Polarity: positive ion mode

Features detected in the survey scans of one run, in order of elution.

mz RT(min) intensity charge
114.990 0.70 2.0e2 -
241.999 0.70 1.7e2 -
255.939 0.70 4.6e1 -
201.976 0.71 2.0e2 -
129.032 0.71 1.8e2 -
269.947 0.71 1.5e2 -
498.901 0.71 1.3e2 -
110.465 0.71 1.3e2 -
670.845 0.71 1.2e2 -
657.860 0.71 1.2e2 -
414.882 0.71 1.1e2 -
583.888 0.71 1.1e2 -
244.007 0.71 1.1e2 -
296.943 0.71 1.1e2 -
496.908 0.71 1.0e2 -
672.838 0.71 9.7e1 -
468.897 0.71 9.6e1 -
470.897 0.71 8.2e1 -
153.035 0.71 7.5e1 -
411.921 0.71 6.9e1 -
284.924 0.71 6.7e1 -
450.902 0.71 5.8e1 -
758.826 0.71 5.6e1 -
298.942 0.71 5.2e1 -
608.862 0.71 5.1e1 -
418.883 0.71 4.8e1 -
297.942 0.71 4.4e1 -
654.857 0.72 1.7e2 1
243.014 0.72 1.7e2 -
214.917 0.72 1.7e2 -
385.922 0.72 1.7e2 -
584.890 0.72 1.6e2 -
110.981 0.72 1.6e2 -
442.880 0.72 1.6e2 -
270.944 0.72 1.5e2 -
386.921 0.72 1.5e2 -
644.856 0.72 1.5e2 -
514.886 0.72 1.5e2 -
512.882 0.72 1.4e2 -
540.881 0.72 1.4e2 1
582.889 0.72 1.3e2 -
612.883 0.72 1.3e2 1
110.549 0.72 1.1e2 -
610.884 0.72 1.1e2 -
557.871 0.72 1.1e2 -
586.890 0.72 1.0e2 -
558.869 0.72 1.0e2 -
263.934 0.72 1.0e2 -
328.897 0.72 1.0e2 -
170.068 0.72 1.0e2 -
528.872 0.72 9.8e1 -
658.854 0.72 9.8e1 -
598.863 0.72 9.6e1 -
416.878 0.72 9.4e1 -
686.832 0.72 9.4e1 -
671.838 0.72 8.7e1 -
606.860 0.72 8.7e1 -
239.967 0.72 8.6e1 -
412.917 0.72 8.5e1 -
526.895 0.72 8.3e1 -
110.903 0.72 8.3e1 -
516.882 0.72 8.3e1 -
497.911 0.72 8.1e1 -
515.882 0.72 7.9e1 -
572.838 0.72 7.3e1 -
629.865 0.72 7.2e1 -
100.026 0.72 6.6e1 -
768.828 0.72 6.4e1 -
770.831 0.72 6.3e1 -
772.813 0.72 6.1e1 1
245.017 0.72 6.0e1 -
286.924 0.72 5.9e1 -
605.865 0.72 5.7e1 -
484.876 0.72 5.5e1 -
602.859 0.72 5.5e1 -
267.930 0.72 5.3e1 -
755.832 0.72 5.3e1 -
901.795 0.72 5.2e1 1
111.270 0.72 4.9e1 -
815.810 0.72 4.9e1 -
914.788 0.72 4.9e1 -
690.821 0.72 4.8e1 -
559.852 0.72 4.8e1 -
844.792 0.72 4.8e1 -
202.974 0.73 1.9e2 -
426.897 0.73 1.4e2 -
399.906 0.73 1.3e2 -
428.894 0.73 8.8e1 -
410.921 0.73 8.4e1 -
130.020 0.73 8.3e1 -
611.886 0.73 8.1e1 -
152.039 0.73 7.9e1 -
216.953 0.73 7.6e1 -
728.829 0.73 7.3e1 -
149.954 0.73 7.0e1 -
466.874 0.73 5.8e1 -
668.834 0.73 5.4e1 -
842.810 0.73 5.4e1 -
417.882 0.73 5.0e1 -
681.822 0.73 4.6e1 -
486.885 0.73 4.5e1 -
790.808 0.73 4.3e1 -
402.911 0.74 1.2e2 -
513.885 0.74 8.8e1 -
843.802 0.74 4.8e1 -
113.014 0.74 4.6e1 -
132.135 0.74 9.5e1 -
574.847 0.74 4.6e1 -
146.167 0.75 1.1e2 -
274.875 0.78 1.4e2 -
124.924 0.79 1.8e2 -
532.715 0.79 1.5e2 -
448.753 0.79 1.4e2 -
410.989 0.79 1.2e2 -
189.160 0.79 9.5e1 -
336.951 0.80 8.0e1 -
104.977 0.83 2.0e2 -
167.023 0.83 1.8e2 -
104.632 0.84 2.0e2 -
120.067 0.85 1.7e2 -
170.093 0.85 6.1e1 -
102.055 0.85 2.1e2 -
131.056 0.85 2.1e2 -
214.059 0.85 2.0e2 -
130.325 0.85 1.5e2 -
388.902 0.85 1.5e2 -
156.079 0.85 1.3e2 -
174.896 0.85 1.2e2 -
176.113 0.85 1.2e2 -
353.923 0.85 1.2e2 -
139.917 0.85 1.1e2 -
240.866 0.85 1.0e2 -
680.934 0.85 1.0e2 -
258.110 0.85 9.0e1 -
159.078 0.85 8.6e1 -
270.201 0.85 8.3e1 -
454.878 0.85 8.3e1 -
426.860 0.85 8.2e1 -
101.071 0.85 7.8e1 -
341.816 0.85 7.1e1 -
130.385 0.86 1.3e2 -
116.035 0.87 1.1e2 -
336.944 0.87 6.0e1 -
642.976 0.88 1.3e2 -
455.114 0.88 1.1e2 -
298.991 0.88 5.5e1 -
241.154 0.89 1.6e2 -
139.057 0.89 1.5e2 -
605.018 0.89 8.4e1 -
302.024 0.90 2.1e2 -
191.103 0.90 8.8e1 -
134.048 0.90 2.2e2 -
304.148 0.90 2.1e2 -
365.103 0.90 1.8e2 -
265.014 0.90 1.0e2 -
462.003 0.91 1.9e2 -
608.066 0.91 1.9e2 -
489.189 0.91 1.9e2 -
624.079 0.91 1.1e2 -
921.025 0.91 9.3e1 -
969.268 0.91 8.8e1 -
1122.173 0.91 7.2e1 -
1442.233 0.91 6.6e1 -
276.117 0.91 6.5e1 -
106.052 0.91 4.4e1 -
753.277 0.92 2.1e2 -
739.263 0.92 2.1e2 1
803.160 0.92 2.0e2 -
1045.144 0.92 1.5e2 -
719.098 0.92 1.5e2 -
967.257 0.92 1.5e2 -
871.060 0.92 1.4e2 -
938.031 0.92 1.2e2 1
410.070 0.92 1.2e2 -
1087.161 0.92 1.2e2 1
458.184 0.92 1.1e2 -
1046.132 0.92 1.1e2 1
1029.150 0.92 1.0e2 -
971.998 0.92 9.8e1 -
490.028 0.92 8.1e1 -
1059.150 0.92 7.5e1 -
249.037 0.92 7.1e1 -
1061.121 0.92 6.5e1 -
149.066 0.92 5.7e1 -
1076.113 0.92 4.7e1 -
1043.179 0.93 2.0e2 -
491.158 0.93 1.9e2 -
1045.156 0.93 1.6e2 -
460.029 0.93 1.6e2 -
598.148 0.93 1.3e2 -
234.002 0.93 1.3e2 -
1044.169 0.93 1.2e2 -
332.133 0.93 1.2e2 -
177.059 0.93 1.2e2 -
601.175 0.93 1.1e2 -
915.060 0.93 1.1e2 -
499.110 0.93 9.9e1 -
462.179 0.93 9.6e1 -
1031.129 0.93 9.6e1 -
116.332 0.93 8.1e1 -
129.037 0.93 7.8e1 -
685.152 0.93 6.7e1 -
559.124 0.93 6.1e1 -
628.154 0.93 6.1e1 -
328.104 0.93 5.5e1 -
116.388 0.93 5.4e1 -
171.076 0.93 5.0e1 -
574.097 0.93 4.6e1 -
835.104 0.94 1.3e2 -
179.050 0.94 1.2e2 -
966.986 0.94 1.1e2 -
519.175 0.94 8.7e1 -
1030.134 0.94 8.3e1 -
582.194 0.94 8.1e1 -
769.093 0.94 7.9e1 -
1079.100 0.94 7.6e1 -
210.063 0.94 7.1e1 -
246.062 0.94 6.5e1 -
307.079 0.94 5.8e1 -
115.040 0.94 5.8e1 -
104.069 0.94 5.2e1 -
1278.163 0.94 5.2e1 -
117.037 0.94 4.9e1 -
372.113 0.95 1.2e2 -
1065.079 0.95 1.1e2 -
245.096 0.95 7.6e1 -
914.290 0.95 7.3e1 -
348.068 0.95 7.2e1 -
731.136 0.95 6.9e1 -
1240.152 0.95 6.5e1 -
864.147 0.95 6.4e1 -
233.060 0.95 6.2e1 -
1206.175 0.95 5.3e1 -
460.199 0.96 2.0e2 -
556.119 0.96 1.9e2 -
741.218 0.96 1.1e2 -
461.177 0.96 9.8e1 -
1048.102 0.96 7.4e1 -
238.039 0.96 4.9e1 -
556.126 0.96 1.8e2 -
664.120 0.96 1.6e2 -
598.154 0.96 1.1e2 -
340.088 0.96 9.7e1 -
1048.122 0.96 7.7e1 -
724.290 0.96 5.6e1 -
1062.092 0.96 5.2e1 -
143.035 0.96 4.9e1 -
174.078 0.96 4.9e1 -
506.165 0.97 1.6e2 -
599.130 0.97 1.6e2 1
541.120 0.97 1.4e2 -
182.031 0.97 1.4e2 -
573.104 0.97 1.4e2 -
543.108 0.97 1.2e2 -
914.061 0.97 9.6e1 -
1005.238 0.97 8.8e1 -
534.162 0.97 8.5e1 -
1077.101 0.97 7.0e1 -
616.110 0.97 6.9e1 -
520.154 0.97 6.8e1 -
820.111 0.97 6.3e1 -
675.082 0.97 6.2e1 -
204.086 0.97 4.3e1 -
795.152 0.98 2.1e2 1
132.049 0.98 1.8e2 -
818.124 0.98 1.6e2 -
933.034 0.98 1.3e2 -
128.054 0.98 1.3e2 -
897.078 0.98 1.2e2 -
899.059 0.98 1.2e2 1
527.109 0.98 9.6e1 -
340.085 0.98 9.1e1 -
1005.226 0.98 8.9e1 -
558.113 0.98 8.6e1 -
722.267 0.98 8.4e1 -
492.153 0.98 8.4e1 1
162.076 0.98 7.8e1 -
875.102 0.98 7.8e1 -
507.157 0.98 6.7e1 -
781.132 0.98 6.7e1 -
194.085 0.98 6.1e1 -
788.134 0.98 6.0e1 -
668.183 0.98 5.8e1 -
118.033 0.98 5.6e1 -
726.272 0.98 4.6e1 -
1403.032 0.98 4.3e1 -
460.024 0.99 1.6e2 1
1101.173 0.99 1.5e2 1
325.079 0.99 1.4e2 -
601.183 0.99 1.4e2 -
899.072 0.99 1.2e2 1
1071.298 0.99 7.8e1 -
626.191 0.99 6.7e1 -
1076.357 0.99 6.1e1 -
968.262 0.99 6.0e1 -
440.053 0.99 5.9e1 -
853.059 0.99 5.8e1 -
101.042 0.99 5.4e1 -
575.106 0.99 5.3e1 -
652.057 0.99 5.2e1 -
850.297 0.99 4.7e1 -
532.207 0.99 4.4e1 -
931.027 1.00 1.9e2 -
114.103 1.00 9.6e1 -
819.106 1.00 9.0e1 -
928.015 1.00 8.0e1 -
929.034 1.00 6.5e1 -
917.027 1.00 6.4e1 -
853.075 1.00 5.6e1 -
1390.079 1.00 5.2e1 -
933.023 1.01 1.3e2 -
1078.091 1.01 1.1e2 -
1080.092 1.01 9.0e1 -
851.073 1.01 8.0e1 -
820.094 1.01 7.0e1 -
1049.088 1.01 6.8e1 -
919.010 1.01 5.1e1 -
954.975 1.01 1.8e2 1
1063.084 1.01 1.3e2 1
972.986 1.01 1.3e2 1
1100.181 1.01 8.5e1 -
952.991 1.01 7.8e1 1
967.985 1.01 6.2e1 -
583.218 1.01 5.2e1 -
307.074 1.01 4.6e1 -
822.080 1.02 1.1e2 -
690.017 1.02 8.1e1 1
1066.067 1.02 7.5e1 -
706.034 1.02 6.7e1 -
139.003 1.02 6.3e1 -
461.017 1.02 5.7e1 -
958.976 1.02 5.5e1 -
682.995 1.03 8.7e1 -
702.034 1.03 8.3e1 -
626.034 1.03 6.4e1 -
734.044 1.03 6.3e1 -
497.980 1.04 6.9e1 -
491.976 1.05 1.4e2 -
718.032 1.05 1.3e2 -
704.037 1.05 1.2e2 -
700.025 1.05 1.1e2 -
129.020 1.05 1.1e2 -
230.988 1.05 1.0e2 -
672.015 1.05 8.5e1 -
674.039 1.05 8.3e1 -
150.060 1.05 7.3e1 -
594.072 1.05 7.1e1 -
732.049 1.05 6.7e1 -
824.067 1.05 5.5e1 -
440.984 1.06 1.2e2 -
453.004 1.06 7.6e1 -
630.010 1.06 6.1e1 -
393.988 1.06 5.9e1 -
455.993 1.06 4.3e1 -
628.003 1.07 8.7e1 -
720.029 1.07 7.6e1 -
177.060 1.07 7.0e1 -
589.069 1.07 6.9e1 1
407.003 1.07 4.3e1 -
495.972 1.07 1.9e2 -
429.016 1.07 9.9e1 -
628.008 1.07 9.2e1 -
496.996 1.08 9.6e1 -
442.980 1.08 6.2e1 -
431.012 1.08 5.2e1 -
414.020 1.08 5.0e1 -
452.992 1.09 7.0e1 -
629.995 1.09 5.9e1 -
157.013 1.09 5.7e1 -
497.986 1.09 5.4e1 -
465.986 1.09 4.7e1 -
456.996 1.10 1.1e2 -
127.040 1.10 5.5e1 -
297.087 1.10 5.1e1 -
533.065 1.11 2.0e2 1
702.021 1.11 8.4e1 -
371.007 1.11 6.7e1 -
531.062 1.11 6.5e1 -
408.993 1.11 5.5e1 -
380.974 1.12 4.6e1 -
145.957 1.12 8.7e1 -
157.011 1.13 5.6e1 -
456.001 1.14 4.5e1 -
524.874 1.14 4.3e1 -
233.970 1.15 1.2e2 -
473.008 1.15 7.5e1 -
627.996 1.15 7.1e1 -
169.977 1.15 6.1e1 -
288.927 1.16 5.6e1 -
250.969 1.16 4.8e1 -
389.982 1.16 4.6e1 -
319.980 1.16 4.3e1 -
322.970 1.17 1.9e2 -
317.967 1.17 8.3e1 -
325.975 1.17 7.7e1 -
177.052 1.17 5.4e1 -
277.971 1.18 1.4e2 -
229.967 1.18 1.3e2 -
336.969 1.18 1.2e2 -
321.962 1.18 8.1e1 -
